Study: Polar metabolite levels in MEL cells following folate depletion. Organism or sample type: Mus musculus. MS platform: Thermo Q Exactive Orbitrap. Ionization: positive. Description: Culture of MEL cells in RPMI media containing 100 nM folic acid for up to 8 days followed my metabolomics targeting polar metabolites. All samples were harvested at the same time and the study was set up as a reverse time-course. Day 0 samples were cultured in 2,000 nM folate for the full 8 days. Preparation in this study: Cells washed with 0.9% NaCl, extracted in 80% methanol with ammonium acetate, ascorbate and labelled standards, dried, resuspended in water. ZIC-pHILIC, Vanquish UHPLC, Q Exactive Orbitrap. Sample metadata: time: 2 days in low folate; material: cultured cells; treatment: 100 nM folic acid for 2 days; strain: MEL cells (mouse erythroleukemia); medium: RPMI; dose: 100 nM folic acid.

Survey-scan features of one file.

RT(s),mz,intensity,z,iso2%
582,399.144,2.0e7,1,4
582,311.095,9.1e6,1,6
582,252.071,1.4e6,-,-
582,384.114,1.1e6,-,-
582,346.046,1.0e6,1,19
583,330.072,6.6e6,1,5
584,615.174,4.2e6,1,-
585,252.107,1.6e6,-,-
586,106.050,2.1e7,-,-
586,102.055,8.4e6,-,-
586,76.039,3.5e6,-,-
586,298.096,2.5e6,-,-
586,513.139,1.7e6,-,-
587,491.157,9.8e6,1,3
588,84.044,1.8e7,-,-
588,216.063,5.7e6,-,-
590,399.129,1.1e6,-,-
591,184.073,1.7e9,1,1
591,367.139,9.1e7,1,2
591,185.071,5.7e6,-,-
591,125.000,3.8e6,-,-
591,98.984,1.6e6,-,-
591,222.029,1.4e6,-,-
591,148.000,1.1e6,-,-
591,148.071,1.1e6,-,-
592,427.105,1.1e6,1,-
593,148.060,8.6e8,1,1
593,130.050,8.9e7,1,1
593,102.055,1.5e7,1,-
593,184.082,1.0e7,-,-
593,206.055,7.9e6,-,-
593,149.058,3.6e6,-,-
593,154.074,3.1e6,-,-
593,184.143,2.1e6,-,-
593,353.108,1.6e6,1,1
593,131.034,1.2e6,-,-
595,262.050,1.2e7,-,-
595,184.066,1.0e7,-,-
595,148.067,6.4e6,-,-
595,148.054,5.7e6,-,-
595,148.055,5.5e6,-,-
595,184.139,2.6e6,-,-
595,148.052,2.3e6,-,-
595,148.108,1.6e6,-,-
595,389.121,1.4e6,1,-
595,148.050,1.2e6,-,-
595,333.060,1.1e6,1,-
601,262.092,1.7e6,1,-
602,280.102,1.3e7,1,1
602,336.140,1.2e6,1,10
602,184.008,1.0e6,-,-
602,265.111,9.6e5,1,8
604,134.045,1.6e7,1,-
604,88.039,1.7e6,-,-
604,139.055,1.6e6,-,-
604,116.034,1.4e6,-,-
605,428.036,9.7e6,1,3
609,118.086,4.5e6,-,-
609,184.083,2.0e6,-,-
611,339.069,4.7e7,1,2
611,489.114,2.0e7,1,3
611,522.136,3.1e6,1,3
611,361.051,1.9e6,1,1
611,677.132,1.4e6,1,-
611,348.070,1.3e6,1,-
615,315.058,3.5e6,1,-
616,296.064,7.1e6,1,1
616,118.086,4.5e6,-,-
618,608.089,2.2e7,1,5
618,245.113,1.2e7,1,-
618,204.086,7.7e6,1,-
618,615.154,2.3e6,1,-
618,630.070,1.8e6,1,5
618,324.059,1.5e6,1,-
618,625.115,1.4e6,1,-
623,104.107,1.6e6,-,-
623,144.982,1.1e6,-,-
623,192.080,1.1e6,-,-
624,260.053,3.6e6,1,-
629,231.097,8.2e6,1,-
632,349.054,2.9e6,1,2
632,241.031,1.2e6,1,-
634,146.165,1.4e6,1,-
648,144.982,1.3e6,-,-
650,335.073,5.1e6,1,2
650,223.075,1.3e6,1,7
656,261.037,1.7e6,1,2
657,243.026,2.4e6,1,-
657,273.037,2.0e6,-,-
662,508.003,9.5e7,1,3
662,529.970,6.3e6,1,17
662,570.998,3.5e6,1,14
662,586.976,2.0e6,1,-
662,97.991,9.8e5,-,-
663,428.036,4.5e6,1,2
663,545.949,3.6e6,1,4
664,213.098,1.0e6,1,-
666,136.062,2.1e6,1,-
667,287.063,1.3e7,1,2
668,212.095,1.4e7,-,-
668,348.070,2.4e6,1,-
668,262.050,1.0e6,-,-
671,584.088,5.8e6,1,5
671,195.977,2.2e6,-,-
672,405.009,7.5e6,1,3
672,422.036,4.3e6,1,3
676,291.129,4.2e6,1,1
678,191.066,2.2e6,1,-
678,744.082,1.7e6,1,-
680,123.055,2.5e6,1,-
685,427.095,8.0e6,1,8
685,261.037,3.1e6,1,2
685,225.016,2.9e6,1,-
685,278.063,2.6e6,1,2
685,431.102,2.0e6,1,9
685,243.026,1.9e6,1,-
685,127.039,1.5e6,-,-
685,283.018,1.3e6,1,2
688,375.114,2.1e7,1,3
688,362.119,1.5e6,1,3
689,187.000,1.6e6,-,-
692,242.641,4.9e6,2,-
692,470.080,2.5e6,1,4
699,203.150,4.5e6,1,-
704,467.996,4.7e6,1,3
709,344.108,1.1e6,1,2
713,146.165,1.0e6,1,-
715,613.158,2.6e7,1,10
715,307.083,4.9e6,2,-
715,616.161,2.0e6,1,12
715,635.140,1.5e6,1,9
715,619.166,1.4e6,1,9
717,277.103,1.9e6,1,-
722,263.087,1.4e6,1,-
723,499.003,2.5e6,1,3
724,506.944,2.1e6,1,17
725,502.002,2.2e7,1,3
725,484.975,1.9e7,1,3
725,547.971,1.1e6,1,16
726,563.949,1.5e6,1,-
726,249.071,1.3e6,1,-
726,444.031,1.1e6,1,3
731,341.003,4.2e6,1,3
731,322.992,4.0e6,1,2
733,310.008,2.3e6,1,2
736,210.061,1.4e6,1,-
738,238.092,1.5e6,1,-
738,215.016,1.4e6,1,-
743,483.991,1.2e7,1,3
745,189.160,3.0e6,1,-
765,390.959,1.5e6,1,3
766,357.249,1.2e6,1,-
773,161.128,3.7e6,1,1
779,306.075,2.7e6,1,4
784,523.998,8.0e6,1,4
795,455.080,5.6e6,1,3
803,714.559,9.8e5,-,-
806,714.642,1.2e6,-,-
806,714.725,1.1e6,-,-
806,714.809,1.1e6,-,-
820,155.127,3.2e6,-,-
820,147.113,2.7e6,-,-
821,144.982,1.4e6,-,-
824,147.113,3.1e6,1,-
826,155.127,4.3e6,-,-
826,246.181,2.6e6,-,-
826,137.103,1.1e6,-,-
830,74.096,4.6e6,-,-
830,139.123,1.5e6,-,-
836,175.119,2.2e6,-,-
839,74.096,4.5e6,-,-
855,175.119,1.5e8,-,-
857,74.096,5.6e6,-,-
857,139.123,1.4e6,-,-
860,175.111,1.1e6,-,-
861,130.097,3.3e6,-,-
861,127.098,2.4e6,-,-
861,349.230,2.3e6,1,-
863,185.127,1.1e7,-,-
863,176.122,1.0e7,1,-
863,176.116,2.1e6,-,-
864,197.101,1.5e6,-,-
864,175.112,1.2e6,-,-
867,74.096,5.2e6,-,-
879,139.123,1.3e6,-,-
897,74.096,4.0e6,-,-
900,74.096,4.9e6,-,-
904,175.119,9.0e6,-,-
906,139.123,1.3e6,-,-
916,74.096,5.4e6,-,-
916,175.119,4.6e6,-,-
922,74.096,4.8e6,-,-
927,74.096,4.5e6,-,-
930,74.096,5.1e6,-,-
952,74.096,5.0e6,-,-
963,74.096,4.7e6,-,-
969,74.096,4.5e6,-,-
984,74.096,4.5e6,-,-
990,74.096,4.4e6,-,-
996,74.096,4.4e6,-,-
